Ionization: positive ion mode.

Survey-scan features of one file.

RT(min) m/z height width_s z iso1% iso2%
6.62 550.307 2.4e1 3 - - -
6.62 112.953 1.9e1 4 - - -
6.63 567.298 2.8e1 5 - - -
6.66 111.981 2.7e1 5 - - -
6.71 115.962 2.0e1 12 - - -
6.73 159.110 1.9e1 6 - - -
6.76 100.506 2.0e1 11 - - -
6.77 141.959 4.5e1 8 - - -
6.85 285.166 3.2e1 5 - - -
6.86 100.508 2.3e1 16 - - -
6.86 110.017 2.1e1 19 - - -
6.88 114.972 2.1e1 4 - - -
6.90 169.977 2.0e1 8 - - -
6.90 115.965 1.9e1 9 - - -
6.91 599.167 2.0e1 5 - - -
6.92 186.955 4.7e1 14 - - -
6.93 112.949 2.1e1 3 - - -
7.00 141.957 4.6e1 9 - - -
7.00 600.308 3.3e1 5 - - -
7.01 557.151 3.6e1 5 - - -
7.01 110.018 2.3e1 10 - - -
7.02 497.130 6.6e1 3 - - -
7.03 112.014 3.9e1 30 - - -
7.03 115.961 1.9e1 10 - - -
7.04 128.950 6.8e1 60 - - -
7.04 186.956 4.8e1 6 - - -
7.08 111.980 3.0e1 19 - - -
7.08 110.015 2.1e1 8 - - -
7.09 330.070 2.8e1 5 - - -
7.09 128.947 6.0e1 9 - - -
7.15 177.125 7.7e1 3 - - -
7.15 681.415 7.6e1 4 - - -
7.15 360.270 7.2e1 5 1 23 -
7.15 367.182 7.1e1 5 - - -
7.15 346.250 6.9e1 7 - - -
7.15 487.336 6.5e1 4 - - -
7.15 621.421 5.9e1 4 - - -
7.15 171.101 3.4e1 4 - - -
7.15 362.127 1.9e1 6 - - -
7.15 213.144 8.2e1 5 - - -
7.15 680.428 7.9e1 5 - - -
7.15 235.165 7.8e1 5 - - -
7.15 365.128 6.7e1 5 - - -
7.15 159.115 6.3e1 6 - - -
7.15 709.368 5.7e1 3 - - -
7.15 307.082 5.6e1 4 - - -
7.15 716.368 5.1e1 4 - - -
7.15 1091.487 4.5e1 3 - - -
7.15 135.117 3.7e1 5 - - -
7.15 604.424 3.6e1 4 - - -
7.15 374.286 3.4e1 7 - - -
7.15 239.177 3.2e1 5 - - -
7.15 384.154 3.1e1 8 - - -
7.15 179.138 1.8e1 3 - - -
7.16 196.140 5.0e1 6 - - -
7.16 267.058 4.3e1 5 - - -
7.16 594.264 3.8e1 5 - - -
7.16 424.143 2.4e1 6 - - -
7.16 391.143 2.2e1 4 - - -
7.17 133.098 5.3e1 5 - - -
7.17 307.079 4.4e1 7 - - -
7.17 171.104 2.7e1 3 - - -
7.19 497.136 5.6e1 5 - - -
7.20 297.217 3.4e1 3 - - -
7.22 498.142 1.9e1 3 - - -
7.23 675.225 2.5e1 3 - - -
7.26 110.015 2.2e1 10 - - -
7.27 186.954 4.9e1 15 - - -
7.27 659.139 2.1e1 6 - - -
7.29 169.974 1.8e1 5 - - -
7.30 128.949 6.7e1 21 - - -
7.30 112.959 2.0e1 8 - - -
7.31 115.963 2.3e1 8 - - -
7.31 141.959 5.6e1 9 - - -
7.33 112.015 4.5e1 3 - - -
7.37 113.962 7.6e1 17 - - -
7.40 396.211 3.0e1 4 - - -
7.41 130.964 6.6e1 13 - - -
7.41 115.964 2.0e1 10 - - -
7.42 401.168 3.2e1 5 - - -
7.42 169.981 1.7e1 5 - - -
7.43 141.960 5.2e1 14 - - -
7.44 130.966 6.0e1 9 - - -
7.48 112.957 2.5e1 7 - - -
7.48 186.955 4.5e1 14 - - -
7.48 112.013 4.3e1 12 - - -
7.50 285.056 2.9e1 3 - - -
7.51 323.076 7.3e1 4 - - -
7.51 211.131 3.2e1 4 - - -
7.52 238.061 4.1e1 4 - - -
7.52 148.116 1.8e1 3 - - -
7.53 324.081 2.8e1 4 - - -
7.53 110.017 2.2e1 10 - - -
7.53 115.960 2.0e1 5 - - -
7.54 100.509 2.3e1 7 - - -
7.55 141.954 2.9e1 2 - - -
7.57 177.125 8.9e1 4 - - -
7.57 612.282 7.4e1 3 - - -
7.57 712.393 5.7e1 5 1 69 -
7.57 699.412 3.5e1 2 - - -
7.57 179.141 2.5e1 3 - - -
7.57 696.370 2.3e1 5 - - -
7.58 278.218 8.3e1 6 - - -
7.58 159.114 7.4e1 7 - - -
7.58 348.269 7.2e1 6 - - -
7.58 196.137 7.1e1 7 - - -
7.58 489.350 4.9e1 5 - - -
7.58 267.066 4.0e1 4 - - -
7.58 426.167 3.4e1 6 - - -
7.58 107.083 2.1e1 3 - - -
7.59 259.203 3.4e1 4 - - -
7.59 589.432 2.5e1 3 - - -
7.59 125.091 2.1e1 3 - - -
7.59 151.106 2.5e1 8 - - -
7.60 362.287 5.7e1 5 - - -
7.60 323.087 2.0e1 3 - - -
7.60 768.305 1.8e1 5 - - -
7.61 213.144 7.8e1 3 1 22 -
7.64 171.101 2.5e1 3 - - -
7.65 596.295 2.4e1 4 - - -
7.66 601.309 8.6e1 3 - - -
7.66 280.088 2.6e1 3 - - -
7.67 135.116 8.1e1 4 - - -
7.68 119.083 8.5e1 6 - - -
7.68 480.223 8.2e1 4 1 36 -
7.68 133.099 7.6e1 7 - - -
7.68 135.113 7.4e1 8 - - -
7.68 453.263 6.6e1 2 - - -
7.68 452.217 5.3e1 6 - - -
7.68 121.100 4.4e1 7 - - -
7.68 167.140 3.9e1 9 - - -
7.68 107.083 2.2e1 6 - - -
7.68 524.244 1.8e1 3 - - -
7.69 137.129 8.6e1 6 - - -
7.69 749.286 5.8e1 5 - - -
7.69 268.071 4.4e1 6 - - -
7.69 105.068 4.3e1 5 - - -
7.69 740.351 3.1e1 4 - - -
7.69 751.287 2.3e1 5 - - -
7.69 1462.672 1.9e1 4 - - -
7.69 115.074 1.9e1 7 - - -
7.69 109.097 1.9e1 3 - - -
7.70 536.142 3.3e1 5 - - -
7.70 123.077 2.7e1 5 - - -
7.70 310.092 3.4e1 6 - - -
7.70 504.206 3.3e1 8 - - -
7.73 186.951 2.7e1 6 - - -
7.75 130.963 4.9e1 5 - - -
7.76 171.988 1.7e1 6 - - -
7.77 110.019 1.9e1 8 - - -
7.78 130.965 5.6e1 12 - - -
7.78 141.956 4.6e1 5 - - -
7.78 112.016 3.6e1 4 - - -
7.78 115.963 1.8e1 9 - - -
7.80 110.015 3.3e1 4 - - -
7.84 186.956 5.5e1 6 - - -
7.84 110.016 2.9e1 37 - - -
7.84 100.508 2.2e1 11 - - -
7.85 141.959 5.1e1 7 - - -
7.87 111.980 2.7e1 6 - - -
7.89 130.964 6.8e1 24 - - -
7.89 128.951 6.3e1 5 - - -
7.89 524.253 2.0e1 3 - - -
7.90 602.343 6.1e1 7 - - -
7.91 679.243 2.6e1 5 - - -
7.92 639.238 6.5e1 9 - - -
7.92 111.986 1.9e1 3 - - -
7.92 531.287 8.1e1 8 1 40 -
7.92 283.236 5.2e1 3 1 24 -
7.92 513.276 3.2e1 2 - - -
7.93 257.220 7.3e1 6 - - -
7.93 302.245 2.3e1 8 - - -
7.94 547.274 3.1e1 4 - - -
7.94 605.291 1.9e1 5 - - -
7.95 169.978 1.8e1 8 - - -
7.96 186.954 5.2e1 16 - - -
7.96 141.957 4.7e1 2 - - -
7.96 111.981 2.9e1 8 - - -
7.96 641.237 2.1e1 4 - - -
7.98 128.949 5.6e1 3 - - -
7.98 115.964 2.3e1 6 - - -
7.98 565.279 1.9e1 4 - - -
8.00 283.239 3.7e1 3 - - -
8.01 547.284 2.3e1 3 - - -
8.03 141.957 5.8e1 31 - - -
8.06 112.954 1.8e1 11 - - -
8.10 184.979 1.9e1 10 - - -
8.11 128.950 6.0e1 11 - - -
8.13 149.019 2.5e1 6 - - -
8.14 111.982 2.9e1 15 - - -
8.17 154.986 1.8e1 6 - - -
8.18 143.958 1.8e1 6 - - -
8.19 186.951 4.8e1 4 - - -
8.20 113.963 6.7e1 45 - - -
8.20 186.955 5.4e1 5 - - -
8.21 115.967 2.2e1 5 - - -
8.30 130.965 6.8e1 56 - - -
8.30 115.962 2.3e1 12 - - -
8.30 228.189 1.8e1 6 - - -
8.31 241.871 1.8e1 5 - - -
8.32 128.952 7.8e1 7 - - -
8.36 112.956 2.0e1 8 - - -
8.36 111.979 2.1e1 3 - - -
8.38 115.965 2.5e1 13 - - -
8.38 169.976 2.1e1 7 - - -
8.41 547.277 2.4e1 7 - - -
8.42 100.508 2.5e1 36 - - -
8.47 186.955 5.6e1 27 - - -
8.47 169.975 2.0e1 16 - - -
8.49 265.102 5.9e1 5 - - -
8.52 128.948 5.7e1 4 - - -
8.54 141.960 5.4e1 3 - - -
8.55 265.107 5.5e1 3 - - -
8.55 171.993 1.9e1 4 - - -
8.57 115.962 2.9e1 7 - - -
8.58 111.979 3.4e1 7 - - -
8.59 141.956 4.5e1 6 - - -
8.60 111.981 2.8e1 6 - - -
8.61 139.986 3.1e1 8 - - -
8.62 113.964 6.7e1 4 - - -
8.63 171.989 1.7e1 6 - - -
8.64 265.101 7.2e1 9 1 19 -
8.66 100.506 2.6e1 21 - - -
8.73 182.976 2.2e1 6 - - -
8.74 111.978 3.0e1 12 - - -
8.74 128.950 6.6e1 71 - - -
8.74 110.016 3.1e1 76 - - -
8.76 112.014 5.6e1 86 - - -
8.79 182.970 1.8e1 4 - - -
8.79 113.963 8.3e1 54 - - -
8.79 171.990 1.7e1 4 - - -
8.85 169.976 1.9e1 5 - - -
8.88 156.971 1.8e1 5 - - -
8.89 275.193 3.4e1 9 - - -
8.90 139.987 2.5e1 5 - - -
8.90 100.509 2.0e1 7 - - -
8.94 115.965 2.6e1 19 - - -
8.96 141.958 5.3e1 24 - - -
9.00 154.989 2.0e1 5 - - -
9.01 100.505 2.3e1 8 - - -
9.01 115.967 2.0e1 7 - - -
9.03 145.931 2.0e1 6 - - -
9.07 487.099 5.0e1 12 - - -
9.07 486.087 6.1e1 9 - - -
9.07 792.378 2.4e1 7 - - -
9.07 489.220 2.1e1 3 - - -
9.08 426.125 2.0e1 10 - - -
9.08 474.245 1.8e1 7 - - -
9.09 321.044 1.9e1 3 - - -
9.10 425.131 6.5e1 13 - - -
9.10 467.222 4.2e1 7 - - -
9.12 486.095 6.2e1 9 - - -
9.12 366.033 3.0e1 7 - - -
9.12 147.064 2.4e1 9 - - -
9.13 796.327 8.3e1 6 - - -
9.13 169.977 1.9e1 8 - - -
9.15 268.121 2.5e1 5 - - -
9.16 419.221 7.5e1 16 - - -
9.16 288.288 2.5e1 3 - - -
9.16 106.072 2.0e1 13 - - -
9.17 489.092 2.2e1 5 - - -
9.17 440.091 1.8e1 2 - - -
9.18 130.962 4.6e1 4 - - -
9.18 111.981 2.6e1 7 - - -
9.18 389.185 5.9e1 5 - - -
9.19 797.315 2.9e1 5 - - -
9.25 184.981 2.0e1 7 - - -
9.26 130.966 5.3e1 12 - - -
9.30 112.016 5.3e1 6 - - -
9.32 139.988 2.7e1 5 - - -
9.33 139.985 2.7e1 5 - - -
9.34 113.963 7.2e1 65 - - -
9.35 128.952 5.6e1 12 - - -
9.40 143.957 1.9e1 6 - - -
9.42 241.877 2.1e1 6 - - -
9.42 115.964 2.0e1 2 - - -
9.42 169.972 2.0e1 14 - - -
9.42 171.990 1.8e1 11 - - -
9.43 141.957 5.9e1 17 - - -
9.43 130.963 4.9e1 4 - - -
9.46 115.960 2.0e1 4 - - -
9.49 130.966 6.1e1 9 - - -
9.49 141.962 5.7e1 7 - - -
9.50 143.958 2.4e1 6 - - -
9.51 139.988 2.8e1 18 - - -
9.55 241.879 2.3e1 5 - - -
9.55 112.958 1.8e1 10 - - -
9.56 143.960 2.1e1 6 - - -
9.61 111.980 2.4e1 22 - - -
9.66 112.514 1.8e1 5 - - -
9.68 194.108 1.8e1 5 - - -
9.69 111.517 2.2e1 18 - - -
9.69 154.981 2.0e1 6 - - -
9.73 130.966 4.5e1 2 - - -
9.73 111.978 2.5e1 3 - - -
9.75 186.955 5.1e1 6 - - -
9.76 241.882 2.0e1 5 - - -
9.78 130.963 5.0e1 3 - - -
9.81 111.520 2.3e1 5 - - -
9.81 159.968 1.8e1 4 - - -
9.82 141.957 5.0e1 4 - - -
9.84 128.949 6.0e1 17 - - -
9.84 139.989 2.4e1 3 - - -
9.86 183.079 5.4e1 7 - - -
9.86 141.960 5.1e1 6 - - -
9.88 130.965 5.5e1 22 - - -
9.90 154.983 2.0e1 6 - - -
9.93 115.964 2.4e1 34 - - -
9.94 241.881 1.9e1 6 - - -
9.95 183.077 3.8e1 4 - - -
9.96 139.984 3.0e1 3 - - -
9.97 184.981 2.1e1 11 - - -
10.00 415.203 7.7e1 15 - - -
10.00 460.262 4.4e1 6 - - -
10.00 415.210 7.8e1 7 - - -
10.01 446.247 7.2e1 9 - - -
10.02 416.207 2.2e1 7 - - -
10.03 141.959 6.0e1 10 - - -
10.06 115.962 2.8e1 14 - - -
10.07 128.950 5.1e1 28 - - -
10.08 143.959 2.5e1 5 - - -
10.11 186.956 4.8e1 19 - - -
10.11 139.989 2.7e1 4 - - -
10.11 184.982 2.2e1 5 - - -
10.12 141.962 5.2e1 3 - - -
10.12 447.250 2.0e1 9 - - -
10.14 337.232 8.4e1 4 - - -
10.19 446.245 5.3e1 5 - - -
10.19 437.181 3.7e1 3 - - -
10.19 416.210 2.0e1 4 - - -
10.20 130.965 4.7e1 47 - - -
10.20 111.978 2.2e1 11 - - -
10.22 346.288 6.0e1 16 - - -
10.22 677.362 4.4e1 3 - - -
10.22 368.141 4.3e1 3 2 29 -
10.22 498.309 3.4e1 4 1 32 -
10.22 732.286 3.4e1 3 - - -
10.22 367.641 2.7e1 5 - - -
10.24 571.233 2.2e1 6 - - -
10.25 704.317 2.8e1 6 2 65 -
10.25 705.814 1.7e1 5 - - -
10.26 261.217 5.9e1 3 - - -
10.26 515.309 3.5e1 9 - - -
10.26 355.263 2.3e1 5 - - -
10.27 677.351 4.7e1 9 - - -
10.28 112.957 2.1e1 11 - - -
10.29 695.392 6.4e1 12 - - -
10.29 243.206 1.8e1 6 - - -
10.30 154.985 2.0e1 8 - - -
10.31 368.143 4.2e1 10 - - -
10.31 115.964 2.2e1 4 - - -
10.32 677.365 4.9e1 4 - - -
10.33 309.204 1.8e1 4 - - -
10.33 367.142 7.9e1 6 - - -
10.33 186.955 4.6e1 14 - - -
10.33 366.637 2.0e1 9 - - -
10.36 335.251 7.0e1 9 - - -
10.36 115.960 2.3e1 5 - - -
10.36 704.306 2.1e1 4 - - -
10.36 1032.516 1.8e1 7 - - -
10.37 390.315 3.4e1 15 - - -
10.37 678.371 1.9e1 8 - - -
10.38 381.252 5.5e1 6 - - -
10.39 337.234 6.0e1 4 - - -
10.39 412.196 1.7e1 7 - - -
10.40 110.016 4.3e1 26 - - -
10.41 492.267 2.7e1 5 - - -
10.42 540.293 4.1e1 5 - - -
10.44 141.958 5.4e1 23 - - -
10.44 115.964 2.7e1 5 - - -
10.44 571.236 3.1e1 3 - - -
10.45 140.991 2.1e1 3 - - -
10.47 367.137 8.5e1 4 - - -
10.47 677.364 5.0e1 8 - - -
10.47 366.139 4.3e1 13 2 50 -
10.47 705.817 3.7e1 3 - - -
10.47 143.960 3.0e1 7 - - -
10.47 673.292 2.3e1 2 - - -
10.49 515.311 4.4e1 11 - - -
10.49 706.304 3.3e1 4 - - -
10.49 262.224 2.2e1 10 - - -
10.49 381.257 2.7e1 4 - - -
10.49 704.315 2.6e1 5 2 103 -
10.49 673.281 2.4e1 5 - - -
10.50 111.981 2.3e1 7 - - -
10.50 569.221 1.8e1 8 - - -
10.51 367.143 7.3e1 11 - - -
10.52 141.961 5.3e1 6 - - -
10.52 733.267 3.0e1 13 - - -
10.53 733.285 3.3e1 11 - - -
10.54 633.261 1.8e1 12 - - -
10.55 128.950 4.4e1 11 - - -
10.55 309.208 2.2e1 4 - - -
10.55 184.979 2.1e1 6 - - -
10.56 261.217 7.9e1 15 - - -
10.56 115.961 2.2e1 7 - - -
10.58 368.144 2.7e1 2 - - -
10.58 478.282 2.0e1 6 - - -
10.59 732.283 4.3e1 5 - - -
10.59 516.299 1.8e1 7 - - -
